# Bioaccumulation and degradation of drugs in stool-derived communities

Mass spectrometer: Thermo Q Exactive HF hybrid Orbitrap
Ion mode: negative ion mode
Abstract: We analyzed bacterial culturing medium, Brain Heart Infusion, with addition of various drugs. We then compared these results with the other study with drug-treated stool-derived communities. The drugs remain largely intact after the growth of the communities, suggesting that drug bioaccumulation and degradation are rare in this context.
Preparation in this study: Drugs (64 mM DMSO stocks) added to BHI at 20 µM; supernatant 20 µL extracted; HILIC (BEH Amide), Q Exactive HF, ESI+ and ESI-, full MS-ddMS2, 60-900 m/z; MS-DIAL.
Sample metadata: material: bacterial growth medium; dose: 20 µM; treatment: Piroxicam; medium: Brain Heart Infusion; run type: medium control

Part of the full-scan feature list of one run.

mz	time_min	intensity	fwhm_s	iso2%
299.919	0.34	8.5e5	1	-
187.941	0.34	8.3e5	15	-
144.923	0.34	5.4e5	5	-
362.876	0.34	3.2e5	3	-
218.929	0.34	2.8e5	1	-
221.903	0.34	2.5e5	2	-
229.937	0.34	2.5e5	15	-
146.965	0.34	2.3e5	1	-
150.941	0.34	2.2e5	1	-
163.897	0.34	2.1e5	1	-
207.931	0.34	1.6e5	2	-
140.912	0.34	1.4e5	1	-
192.928	0.34	1.3e5	3	-
129.975	0.34	1.3e5	3	-
231.033	0.34	3.5e5	2	-
282.959	0.34	2.6e5	3	-
277.021	0.34	1.8e5	1	-
215.033	0.34	1.7e5	3	-
228.070	0.34	1.5e5	18	-
170.870	0.34	1.4e5	3	-
144.943	0.34	1.4e5	3	-
165.074	0.34	1.3e5	27	-
258.916	0.35	3.0e5	3	-
135.970	0.35	2.6e5	3	-
240.911	0.35	2.2e5	3	-
140.985	0.35	1.7e5	3	-
102.956	0.35	1.4e5	3	-
336.859	0.35	1.3e5	3	-
326.904	0.35	1.3e5	3	-
587.383	0.36	4.8e5	2	-
180.899	0.36	2.9e5	3	-
129.936	0.36	1.7e5	3	-
180.973	0.37	1.4e5	3	-
136.909	0.37	1.4e5	3	-
233.154	0.37	3.7e5	2	-
180.030	0.37	3.2e5	4	-
220.147	0.37	3.0e5	2	-
567.392	0.38	4.3e5	2	-
239.129	0.39	3.2e5	2	-
96.959	0.39	2.8e5	9	-
191.019	0.40	1.3e6	3	-
146.060	0.40	1.2e6	2	-
429.980	0.40	1.1e6	2	-
210.023	0.40	9.9e5	2	-
192.012	0.40	8.8e5	2	-
93.043	0.40	8.8e5	2	-
82.764	0.40	7.4e5	2	-
82.766	0.40	6.8e5	2	-
168.996	0.40	6.0e5	2	-
365.247	0.40	5.9e5	2	-
131.034	0.40	5.5e5	2	-
147.043	0.40	4.2e5	2	-
329.047	0.40	3.9e5	2	-
498.229	0.40	2.6e5	2	-
323.014	0.40	2.6e5	3	-
186.055	0.40	2.2e5	2	-
351.045	0.40	1.9e5	2	-
353.025	0.40	1.4e5	4	-
403.307	0.41	1.3e6	2	-
388.014	0.41	5.9e5	2	-
232.931	0.41	4.9e5	8	-
141.045	0.41	4.3e5	2	-
194.118	0.41	4.3e5	2	-
196.007	0.41	4.0e5	2	-
715.039	0.41	3.3e5	2	-
369.035	0.41	1.7e5	2	-
233.930	0.41	1.6e5	4	-
387.027	0.41	1.3e5	9	-
180.066	0.42	1.1e6	2	-
273.017	0.42	5.9e5	3	-
293.176	0.42	5.4e5	2	-
166.087	0.42	4.4e5	1	-
228.103	0.42	4.2e5	1	-
259.001	0.42	3.7e5	2	-
305.023	0.42	2.9e5	3	-
287.033	0.42	2.6e5	3	-
271.021	0.42	2.6e5	3	-
337.029	0.42	2.6e5	3	-
325.184	0.42	2.5e5	4	-
128.959	0.42	2.3e5	6	-
319.039	0.42	2.0e5	4	-
289.012	0.42	2.0e5	4	-
301.048	0.42	1.9e5	2	-
365.024	0.42	1.8e5	3	-
321.018	0.42	1.7e5	4	-
205.009	0.42	1.6e5	8	-
351.009	0.42	1.5e5	4	-
355.020	0.42	1.4e5	6	-
285.017	0.42	1.3e5	2	-
149.024	0.42	1.4e6	1	-
172.040	0.42	1.3e6	2	-
164.035	0.42	1.2e6	2	-
123.008	0.42	1.1e6	3	-
176.997	0.42	9.9e5	2	-
277.184	0.42	9.8e5	2	-
181.050	0.42	8.4e5	2	-
209.004	0.42	8.3e5	2	-
135.970	0.42	8.3e5	2	-
215.038	0.42	8.2e5	2	-
223.020	0.42	8.1e5	2	-
